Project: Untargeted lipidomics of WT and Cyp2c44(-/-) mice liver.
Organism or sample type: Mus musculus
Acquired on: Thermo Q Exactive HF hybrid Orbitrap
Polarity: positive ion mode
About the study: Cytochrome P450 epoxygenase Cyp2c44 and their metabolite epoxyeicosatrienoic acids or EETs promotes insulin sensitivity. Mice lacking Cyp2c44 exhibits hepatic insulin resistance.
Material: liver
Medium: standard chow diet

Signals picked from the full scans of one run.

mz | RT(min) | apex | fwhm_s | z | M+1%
396.311 | 7.31 | 8.0e6 | 4 | 1 | 26
844.546 | 7.31 | 2.1e6 | 8 | 1 | 45
300.272 | 7.31 | 2.0e6 | 4 | - | -
936.583 | 7.31 | 1.3e6 | 4 | - | -
491.445 | 7.31 | 8.8e5 | 25 | - | -
942.547 | 7.32 | 2.6e6 | 4 | 1 | 50
522.487 | 7.32 | 2.5e6 | 4 | - | -
925.522 | 7.32 | 2.0e6 | 4 | - | -
626.572 | 7.32 | 1.7e6 | 6 | 1 | 36
850.526 | 7.32 | 1.6e6 | 4 | 1 | 54
900.596 | 7.32 | 1.2e6 | 5 | - | -
444.368 | 7.34 | 1.7e6 | 4 | - | -
654.531 | 7.34 | 1.6e6 | 8 | 1 | 45
510.487 | 7.35 | 6.8e6 | 9 | 1 | 35
566.418 | 7.35 | 4.3e6 | 4 | 1 | 32
834.530 | 7.35 | 3.5e6 | 6 | 1 | 53
564.438 | 7.35 | 3.2e6 | 3 | 1 | 33
898.581 | 7.35 | 2.2e6 | 6 | 1 | 49
803.561 | 7.35 | 1.3e6 | 16 | - | -
740.488 | 7.35 | 1.1e6 | 4 | - | -
645.435 | 7.35 | 8.8e5 | 10 | - | -
538.422 | 7.37 | 9.7e6 | 3 | 1 | 30
506.339 | 7.37 | 9.4e6 | 3 | 1 | 33
846.565 | 7.37 | 7.6e6 | 6 | 1 | 53
463.378 | 7.37 | 6.1e6 | 5 | 1 | 30
782.534 | 7.37 | 6.0e6 | 9 | 1 | 46
489.312 | 7.37 | 5.5e6 | 3 | - | -
666.531 | 7.37 | 5.0e6 | 7 | 1 | 42
864.576 | 7.37 | 3.5e6 | 9 | 1 | 54
584.452 | 7.37 | 2.7e6 | 7 | 1 | 37
688.464 | 7.37 | 1.8e6 | 5 | 1 | 36
816.539 | 7.37 | 1.6e6 | 5 | 1 | 53
572.454 | 7.37 | 1.3e6 | 5 | - | -
756.556 | 7.38 | 5.5e6 | 4 | 1 | 40
796.513 | 7.38 | 5.3e6 | 8 | 1 | 48
804.554 | 7.38 | 5.2e6 | 5 | 1 | 40
780.556 | 7.38 | 4.9e6 | 4 | 1 | 47
834.586 | 7.38 | 4.0e6 | 6 | 1 | 44
589.446 | 7.38 | 3.1e6 | 9 | - | -
426.430 | 7.38 | 1.7e6 | 12 | 1 | 31
412.342 | 7.38 | 1.5e6 | 3 | - | -
458.420 | 7.38 | 1.3e6 | 4 | - | -
867.519 | 7.39 | 8.8e6 | 5 | 1 | 58
510.451 | 7.39 | 5.7e6 | 4 | 1 | 35
758.534 | 7.39 | 4.2e6 | 9 | 1 | 50
889.500 | 7.39 | 1.7e6 | 5 | 1 | 62
571.414 | 7.39 | 1.6e6 | 3 | - | -
668.582 | 7.39 | 8.9e5 | 25 | - | -
435.419 | 7.41 | 6.9e6 | 4 | 1 | 31
557.457 | 7.41 | 4.6e6 | 4 | 1 | 42
528.498 | 7.41 | 3.7e6 | 11 | 1 | 38
526.410 | 7.41 | 3.6e6 | 5 | 1 | 41
664.515 | 7.41 | 2.6e6 | 14 | 1 | 47
494.360 | 7.41 | 1.7e6 | 4 | 1 | 32
674.475 | 7.41 | 1.6e6 | 7 | - | -
496.436 | 7.41 | 1.3e6 | 4 | - | -
221.132 | 7.41 | 1.2e6 | 4 | - | -
704.487 | 7.41 | 1.0e6 | 4 | - | -
778.503 | 7.42 | 8.2e6 | 5 | 1 | 45
638.499 | 7.42 | 3.4e6 | 13 | - | -
784.549 | 7.42 | 3.3e6 | 7 | - | -
605.440 | 7.42 | 2.7e6 | 19 | - | -
519.440 | 7.42 | 2.4e6 | 4 | - | -
849.510 | 7.42 | 2.0e6 | 6 | 1 | 69
598.541 | 7.42 | 1.5e6 | 24 | 1 | 42
536.466 | 7.42 | 1.4e6 | 3 | - | -
440.373 | 7.43 | 7.6e6 | 4 | 1 | 29
423.346 | 7.43 | 2.6e6 | 4 | - | -
435.347 | 7.43 | 1.2e6 | 3 | - | -
748.514 | 7.43 | 1.1e6 | 8 | 1 | 48
312.326 | 7.45 | 6.4e6 | 3 | - | -
456.368 | 7.45 | 4.9e6 | 4 | 1 | 24
874.582 | 7.45 | 3.9e6 | 7 | 1 | 47
622.505 | 7.45 | 3.6e6 | 5 | - | -
841.580 | 7.45 | 2.9e6 | 19 | - | -
804.518 | 7.45 | 2.7e6 | 4 | 1 | 52
698.455 | 7.45 | 2.1e6 | 4 | - | -
906.572 | 7.45 | 1.7e6 | 13 | 1 | 52
439.341 | 7.45 | 1.6e6 | 3 | - | -
568.457 | 7.46 | 8.5e6 | 3 | 1 | 40
854.499 | 7.46 | 3.1e6 | 4 | 1 | 54
607.477 | 7.46 | 2.0e6 | 13 | - | -
341.305 | 7.46 | 1.9e6 | 5 | - | -
299.258 | 7.46 | 1.8e6 | 5 | - | -
859.590 | 7.48 | 4.0e6 | 7 | - | -
802.557 | 7.48 | 2.6e6 | 15 | - | -
465.430 | 7.48 | 1.6e6 | 7 | 1 | 35
654.459 | 7.49 | 6.0e6 | 5 | 1 | 39
804.556 | 7.49 | 5.3e6 | 5 | 1 | 49
496.376 | 7.49 | 5.1e6 | 5 | 1 | 29
507.476 | 7.49 | 3.2e6 | 5 | 1 | 39
682.526 | 7.49 | 2.0e6 | 4 | 1 | 41
714.505 | 7.49 | 1.6e6 | 3 | 1 | 48
542.514 | 7.49 | 1.1e6 | 19 | - | -
856.573 | 7.50 | 4.2e6 | 6 | 1 | 49
505.461 | 7.50 | 2.6e6 | 8 | 1 | 37
936.582 | 7.50 | 1.9e6 | 6 | 1 | 46
854.658 | 7.50 | 1.6e6 | 5 | 1 | 65
740.525 | 7.50 | 1.4e6 | 5 | - | -
594.545 | 7.50 | 1.2e6 | 4 | - | -
457.270 | 7.50 | 1.1e6 | 8 | 1 | 47
393.336 | 7.52 | 9.4e6 | 4 | 1 | 28
780.556 | 7.52 | 6.6e6 | 4 | 1 | 48
484.472 | 7.52 | 5.3e6 | 5 | 1 | 32
410.362 | 7.52 | 5.3e6 | 4 | - | -
810.529 | 7.52 | 3.4e6 | 5 | 1 | 52
406.389 | 7.52 | 2.1e6 | 4 | - | -
361.274 | 7.52 | 1.9e6 | 4 | - | -
333.206 | 7.52 | 1.8e6 | 7 | - | -
832.536 | 7.52 | 1.7e6 | 5 | 1 | 48
836.585 | 7.52 | 1.5e6 | 8 | 1 | 55
843.522 | 7.52 | 1.5e6 | 4 | - | -
387.289 | 7.52 | 1.5e6 | 4 | - | -
666.495 | 7.52 | 1.4e6 | 20 | 1 | 46
460.318 | 7.52 | 1.1e6 | 4 | - | -
854.553 | 7.52 | 9.0e5 | 11 | 1 | 70
509.493 | 7.52 | 8.7e5 | 4 | - | -
468.350 | 7.53 | 3.9e6 | 4 | - | -
777.581 | 7.53 | 2.8e6 | 8 | - | -
620.453 | 7.53 | 2.7e6 | 26 | 1 | 33
467.445 | 7.53 | 2.4e6 | 5 | - | -
730.502 | 7.53 | 2.3e6 | 5 | 1 | 46
754.504 | 7.53 | 2.0e6 | 4 | 1 | 51
454.389 | 7.55 | 9.1e6 | 4 | 1 | 30
554.514 | 7.55 | 3.8e6 | 5 | 1 | 41
882.587 | 7.55 | 3.7e6 | 6 | 1 | 61
470.383 | 7.55 | 3.5e6 | 9 | 1 | 29
419.348 | 7.55 | 2.8e6 | 4 | 1 | 28
901.545 | 7.55 | 2.7e6 | 4 | - | -
537.487 | 7.55 | 2.0e6 | 5 | - | -
865.578 | 7.55 | 1.6e6 | 14 | - | -
437.362 | 7.55 | 1.3e6 | 4 | - | -
585.431 | 7.56 | 3.8e6 | 3 | 1 | 36
559.414 | 7.56 | 3.6e6 | 4 | 1 | 31
826.542 | 7.56 | 3.6e6 | 4 | 1 | 58
812.544 | 7.56 | 3.0e6 | 6 | - | -
880.571 | 7.56 | 2.0e6 | 6 | 1 | 53
816.539 | 7.56 | 1.4e6 | 5 | 1 | 57
535.471 | 7.56 | 9.5e5 | 7 | - | -
539.445 | 7.58 | 5.7e6 | 10 | 1 | 37
608.561 | 7.58 | 1.7e6 | 6 | - | -
732.517 | 7.58 | 1.2e6 | 6 | - | -
684.542 | 7.58 | 1.1e6 | 9 | - | -
624.452 | 7.58 | 1.1e6 | 6 | - | -
606.449 | 7.59 | 7.8e6 | 4 | 1 | 41
673.473 | 7.59 | 6.1e6 | 7 | 1 | 23
337.274 | 7.59 | 6.0e6 | 5 | 1 | 23
830.498 | 7.59 | 4.6e6 | 4 | 1 | 53
819.519 | 7.59 | 4.2e6 | 4 | - | -
871.554 | 7.59 | 9.7e5 | 5 | - | -
841.502 | 7.59 | 9.1e5 | 3 | - | -
756.519 | 7.60 | 7.0e6 | 8 | 1 | 47
788.524 | 7.60 | 6.0e6 | 4 | 1 | 52
796.513 | 7.60 | 5.6e6 | 8 | 1 | 46
312.326 | 7.60 | 3.5e6 | 4 | - | -
738.508 | 7.60 | 2.3e6 | 15 | 1 | 47
301.216 | 7.60 | 2.1e6 | 11 | - | -
568.421 | 7.60 | 1.6e6 | 4 | 1 | 47
750.509 | 7.60 | 1.1e6 | 12 | - | -
221.153 | 7.60 | 9.6e5 | 36 | - | -
782.533 | 7.62 | 9.8e6 | 8 | 1 | 49
784.550 | 7.62 | 6.1e6 | 9 | 1 | 48
413.801 | 7.62 | 2.1e6 | 5 | 2 | 55
638.571 | 7.62 | 1.9e6 | 26 | 1 | 40
794.534 | 7.62 | 1.5e6 | 11 | 1 | 54
573.451 | 7.63 | 7.3e6 | 18 | 1 | 39
764.523 | 7.63 | 4.3e6 | 15 | 1 | 49
590.479 | 7.63 | 3.7e6 | 10 | 1 | 37
640.415 | 7.63 | 3.7e6 | 4 | 1 | 47
623.387 | 7.63 | 2.5e6 | 4 | - | -
498.288 | 7.63 | 2.5e6 | 3 | - | -
426.809 | 7.63 | 2.2e6 | 4 | - | -
592.461 | 7.63 | 2.1e6 | 5 | - | -
902.580 | 7.63 | 1.7e6 | 5 | 1 | 53
431.315 | 7.64 | 4.7e6 | 9 | 1 | 28
452.373 | 7.64 | 4.6e6 | 3 | - | -
636.484 | 7.64 | 2.9e6 | 10 | 1 | 47
480.277 | 7.64 | 2.5e6 | 4 | - | -
668.511 | 7.64 | 2.3e6 | 11 | 1 | 47
407.352 | 7.64 | 1.4e6 | 4 | - | -
668.475 | 7.64 | 1.1e6 | 24 | 1 | 69
317.211 | 7.64 | 1.1e6 | 19 | - | -
640.515 | 7.66 | 9.1e6 | 7 | 1 | 44
886.559 | 7.66 | 7.1e6 | 5 | 1 | 51
698.537 | 7.66 | 4.7e6 | 10 | 1 | 42
808.548 | 7.66 | 3.5e6 | 6 | - | -
696.521 | 7.66 | 2.6e6 | 4 | 1 | 43
602.415 | 7.66 | 2.4e6 | 2 | - | -
444.323 | 7.66 | 2.3e6 | 3 | - | -
828.611 | 7.66 | 2.3e6 | 6 | - | -
770.535 | 7.66 | 2.3e6 | 6 | 1 | 50
682.490 | 7.66 | 1.4e6 | 15 | 1 | 58
716.547 | 7.66 | 1.4e6 | 11 | 1 | 53
605.480 | 7.66 | 1.2e6 | 4 | - | -
696.614 | 7.66 | 1.1e6 | 20 | - | -
679.493 | 7.66 | 1.1e6 | 5 | - | -
656.581 | 7.66 | 1.0e6 | 15 | - | -
610.468 | 7.66 | 9.9e5 | 11 | - | -
937.586 | 7.66 | 9.5e5 | 6 | - | -
682.598 | 7.66 | 8.9e5 | 40 | - | -
670.453 | 7.66 | 8.8e5 | 6 | - | -
752.524 | 7.67 | 9.7e6 | 4 | 1 | 42
360.323 | 7.67 | 9.5e6 | 3 | - | -
814.561 | 7.67 | 7.6e6 | 4 | 1 | 52
675.677 | 7.67 | 6.8e6 | 3 | - | -
862.561 | 7.67 | 5.6e6 | 6 | 1 | 54
347.185 | 7.67 | 4.9e6 | 8 | 1 | 24
603.425 | 7.67 | 4.6e6 | 9 | 1 | 43
792.577 | 7.67 | 4.6e6 | 4 | 1 | 47
659.391 | 7.67 | 4.3e6 | 5 | 1 | 42
730.502 | 7.67 | 4.2e6 | 4 | 1 | 37
629.440 | 7.67 | 3.9e6 | 5 | 1 | 37
441.297 | 7.67 | 3.4e6 | 3 | - | -
624.519 | 7.67 | 3.1e6 | 6 | - | -
647.486 | 7.67 | 2.9e6 | 4 | 1 | 51
673.503 | 7.67 | 2.9e6 | 4 | 1 | 47
801.548 | 7.67 | 2.9e6 | 2 | - | -
612.557 | 7.67 | 2.8e6 | 6 | 1 | 34
784.491 | 7.67 | 2.7e6 | 4 | 1 | 54
671.488 | 7.67 | 2.6e6 | 5 | - | -
498.487 | 7.67 | 2.5e6 | 3 | - | -
748.551 | 7.67 | 2.3e6 | 5 | 1 | 40
836.583 | 7.67 | 2.3e6 | 6 | 1 | 68
645.470 | 7.67 | 2.3e6 | 4 | 1 | 51
668.409 | 7.67 | 2.2e6 | 3 | - | -
664.515 | 7.67 | 2.0e6 | 4 | 1 | 40
627.425 | 7.67 | 2.0e6 | 4 | - | -
746.537 | 7.67 | 2.0e6 | 5 | - | -
690.531 | 7.67 | 1.9e6 | 6 | - | -
776.526 | 7.67 | 1.9e6 | 10 | 1 | 50
498.451 | 7.67 | 1.8e6 | 5 | - | -
650.500 | 7.67 | 1.6e6 | 14 | 1 | 40
590.449 | 7.67 | 1.5e6 | 16 | - | -
589.485 | 7.67 | 1.5e6 | 6 | - | -
768.559 | 7.67 | 1.5e6 | 6 | 1 | 57
571.473 | 7.67 | 1.4e6 | 6 | - | -
810.605 | 7.67 | 1.4e6 | 6 | 1 | 43
674.535 | 7.67 | 1.3e6 | 10 | - | -
744.519 | 7.67 | 1.2e6 | 5 | - | -
758.571 | 7.67 | 1.0e6 | 6 | - | -
315.232 | 7.67 | 1.0e6 | 3 | - | -
215.179 | 7.67 | 1.0e6 | 4 | - | -
575.463 | 7.67 | 9.8e5 | 12 | - | -
627.462 | 7.67 | 9.8e5 | 6 | - | -
870.626 | 7.67 | 9.5e5 | 6 | - | -
629.477 | 7.67 | 9.4e5 | 6 | - | -
812.545 | 7.68 | 6.1e6 | 6 | 1 | 47
844.604 | 7.68 | 4.6e6 | 15 | 1 | 49
205.637 | 7.68 | 1.5e6 | 4 | - | -
856.571 | 7.68 | 1.5e6 | 5 | 1 | 66
714.534 | 7.68 | 1.5e6 | 4 | - | -
613.445 | 7.68 | 1.4e6 | 3 | - | -
652.588 | 7.68 | 1.3e6 | 11 | - | -
496.339 | 7.68 | 1.2e6 | 3 | - | -
738.471 | 7.68 | 1.2e6 | 3 | - | -
205.643 | 7.68 | 1.1e6 | 3 | - | -
611.430 | 7.68 | 1.1e6 | 3 | - | -
880.646 | 7.68 | 1.1e6 | 3 | - | -
587.500 | 7.68 | 1.0e6 | 3 | - | -
688.464 | 7.68 | 9.4e5 | 3 | - | -
458.383 | 7.68 | 9.0e5 | 5 | - | -
207.138 | 7.68 | 8.8e5 | 18 | - | -
425.360 | 7.69 | 8.3e6 | 3 | 1 | 27
420.404 | 7.69 | 5.2e6 | 3 | - | -
471.286 | 7.69 | 4.4e6 | 9 | 1 | 34
870.562 | 7.69 | 4.0e6 | 3 | - | -
872.576 | 7.69 | 3.6e6 | 3 | 1 | 53
726.508 | 7.69 | 3.4e6 | 5 | 1 | 33
874.540 | 7.69 | 2.3e6 | 4 | - | -
832.585 | 7.69 | 2.2e6 | 5 | 1 | 53
928.628 | 7.69 | 2.0e6 | 3 | - | -
568.530 | 7.69 | 2.0e6 | 21 | - | -
273.228 | 7.69 | 1.7e6 | 6 | - | -
887.638 | 7.69 | 1.7e6 | 6 | 1 | 61
860.520 | 7.69 | 1.6e6 | 4 | 1 | 51
742.503 | 7.69 | 1.3e6 | 4 | - | -
585.413 | 7.69 | 1.1e6 | 6 | - | -
700.547 | 7.69 | 1.1e6 | 9 | - | -
353.157 | 7.69 | 9.3e5 | 3 | - | -
557.456 | 7.71 | 8.6e6 | 4 | 1 | 35
582.546 | 7.71 | 7.3e6 | 9 | 1 | 37
650.536 | 7.71 | 7.1e6 | 4 | 1 | 45
615.499 | 7.71 | 4.3e6 | 4 | 1 | 39
654.494 | 7.71 | 3.8e6 | 9 | 1 | 59
406.331 | 7.71 | 2.0e6 | 3 | - | -
660.512 | 7.71 | 1.7e6 | 3 | - | -
740.486 | 7.71 | 1.4e6 | 3 | - | -
830.572 | 7.71 | 1.3e6 | 3 | - | -
663.500 | 7.71 | 1.0e6 | 10 | - | -
565.519 | 7.71 | 9.6e5 | 9 | - | -
634.541 | 7.71 | 8.6e5 | 69 | - | -
882.683 | 7.72 | 7.0e6 | 5 | 1 | 61
621.436 | 7.72 | 6.4e6 | 5 | 1 | 44
299.200 | 7.72 | 2.4e6 | 27 | 1 | 24
670.490 | 7.72 | 2.4e6 | 9 | - | -
1070.785 | 7.72 | 2.2e6 | 4 | 1 | 70
664.479 | 7.72 | 1.7e6 | 12 | - | -
662.500 | 7.72 | 9.8e5 | 7 | - | -
489.312 | 7.73 | 1.4e6 | 6 | - | -
562.449 | 7.73 | 1.2e6 | 3 | - | -
506.338 | 7.73 | 1.1e6 | 7 | - | -
627.361 | 7.73 | 1.1e6 | 4 | - | -
537.523 | 7.75 | 2.6e6 | 3 | - | -
519.513 | 7.75 | 2.4e6 | 3 | - | -
455.328 | 7.75 | 1.6e6 | 5 | - | -
456.350 | 7.75 | 1.5e6 | 5 | - | -
906.574 | 7.75 | 1.3e6 | 3 | 1 | 66
214.089 | 7.75 | 1.3e6 | 104 | - | -
624.557 | 7.75 | 1.1e6 | 45 | - | -
346.222 | 7.75 | 1.0e6 | 10 | - | -
554.548 | 7.75 | 1.0e6 | 7 | - | -
420.259 | 7.75 | 1.0e6 | 10 | - | -
306.191 | 7.75 | 9.3e5 | 10 | - | -
431.091 | 7.75 | 9.2e5 | 5 | - | -
293.174 | 7.75 | 9.0e5 | 25 | - | -
762.508 | 7.76 | 8.0e6 | 5 | 1 | 51
888.577 | 7.76 | 2.5e6 | 5 | 1 | 56
789.550 | 7.76 | 1.7e6 | 5 | - | -
668.618 | 7.76 | 1.5e6 | 6 | - | -
673.529 | 7.76 | 1.4e6 | 4 | - | -
237.083 | 7.76 | 1.1e6 | 13 | - | -
322.186 | 7.76 | 1.1e6 | 7 | - | -
662.573 | 7.76 | 9.6e5 | 69 | - | -
665.433 | 7.78 | 6.4e6 | 4 | - | -
454.388 | 7.78 | 4.1e6 | 4 | 1 | 35
564.535 | 7.78 | 2.9e6 | 3 | - | -
738.508 | 7.78 | 2.5e6 | 5 | 1 | 43
314.305 | 7.78 | 1.7e6 | 5 | - | -
594.582 | 7.78 | 1.3e6 | 6 | 1 | 46
297.279 | 7.78 | 1.2e6 | 4 | - | -
764.523 | 7.79 | 5.6e6 | 5 | 1 | 44
788.524 | 7.79 | 3.7e6 | 3 | - | -
812.581 | 7.79 | 3.5e6 | 5 | 1 | 57
686.485 | 7.79 | 3.3e6 | 17 | 1 | 41
482.492 | 7.79 | 2.5e6 | 4 | - | -
710.455 | 7.79 | 1.9e6 | 5 | 1 | 44
681.428 | 7.79 | 1.9e6 | 3 | - | -
1128.798 | 7.79 | 1.6e6 | 3 | - | -
622.577 | 7.79 | 1.1e6 | 11 | - | -
1115.787 | 7.79 | 8.8e5 | 3 | - | -
810.508 | 7.80 | 9.1e6 | 4 | 1 | 50
604.457 | 7.80 | 8.7e6 | 10 | 1 | 32
806.534 | 7.80 | 7.5e6 | 6 | 1 | 57
552.534 | 7.80 | 7.3e6 | 7 | 1 | 40
814.560 | 7.80 | 5.7e6 | 4 | 1 | 53
924.561 | 7.80 | 5.7e6 | 4 | 1 | 51
555.441 | 7.80 | 4.9e6 | 8 | 1 | 38
702.508 | 7.80 | 4.5e6 | 4 | 1 | 40
790.538 | 7.80 | 4.2e6 | 7 | - | -
902.577 | 7.80 | 3.9e6 | 4 | - | -
756.519 | 7.80 | 2.0e6 | 5 | 1 | 52
255.174 | 7.80 | 1.7e6 | 5 | - | -
480.404 | 7.80 | 9.2e5 | 4 | - | -
896.699 | 7.82 | 9.3e6 | 7 | 1 | 60
283.205 | 7.82 | 9.2e6 | 4 | 1 | 22
539.445 | 7.82 | 6.4e6 | 5 | 1 | 34
808.548 | 7.82 | 4.2e6 | 6 | 1 | 46
885.550 | 7.82 | 4.0e6 | 4 | 1 | 53
315.195 | 7.82 | 3.3e6 | 7 | 1 | 22
920.587 | 7.82 | 3.0e6 | 5 | 1 | 51
640.515 | 7.82 | 2.3e6 | 5 | - | -
636.519 | 7.82 | 2.1e6 | 9 | - | -
625.521 | 7.82 | 1.8e6 | 4 | - | -
209.153 | 7.82 | 1.5e6 | 5 | - | -
571.472 | 7.82 | 1.5e6 | 6 | 1 | 35
463.378 | 7.82 | 9.7e5 | 3 | - | -
624.592 | 7.82 | 9.0e5 | 16 | - | -
1084.801 | 7.82 | 8.9e5 | 3 | - | -
732.518 | 7.82 | 8.9e5 | 9 | - | -
752.523 | 7.83 | 5.3e6 | 4 | 1 | 47
472.399 | 7.83 | 2.6e6 | 5 | 1 | 33
908.699 | 7.83 | 1.4e6 | 9 | 1 | 58
640.587 | 7.83 | 1.3e6 | 12 | - | -
632.493 | 7.83 | 1.2e6 | 8 | - | -
568.458 | 7.83 | 1.0e6 | 3 | - | -
736.572 | 7.83 | 1.0e6 | 12 | - | -
700.499 | 7.83 | 9.3e5 | 5 | - | -
581.457 | 7.83 | 9.2e5 | 10 | - | -
594.450 | 7.84 | 4.6e6 | 4 | 1 | 37
648.521 | 7.84 | 4.0e6 | 6 | 1 | 42
570.546 | 7.84 | 4.0e6 | 5 | 1 | 39
712.471 | 7.84 | 3.3e6 | 4 | 1 | 45
333.206 | 7.84 | 2.1e6 | 9 | - | -
592.467 | 7.84 | 1.6e6 | 5 | - | -
631.494 | 7.84 | 1.6e6 | 5 | - | -
634.505 | 7.84 | 1.3e6 | 8 | - | -
695.444 | 7.84 | 1.2e6 | 4 | - | -
836.541 | 7.84 | 1.1e6 | 3 | - | -
746.535 | 7.84 | 1.0e6 | 3 | - | -
285.221 | 7.86 | 9.0e6 | 5 | - | -
339.289 | 7.86 | 4.3e6 | 4 | - | -
599.445 | 7.86 | 3.9e6 | 4 | 1 | 35
576.465 | 7.86 | 3.8e6 | 4 | 1 | 34
698.535 | 7.86 | 3.4e6 | 6 | 1 | 43
385.273 | 7.86 | 3.2e6 | 4 | - | -
638.535 | 7.86 | 3.2e6 | 5 | 1 | 29
267.211 | 7.86 | 3.2e6 | 6 | 1 | 22
760.492 | 7.86 | 2.7e6 | 6 | 1 | 48
858.528 | 7.86 | 2.0e6 | 7 | 1 | 58
593.493 | 7.86 | 1.9e6 | 4 | - | -
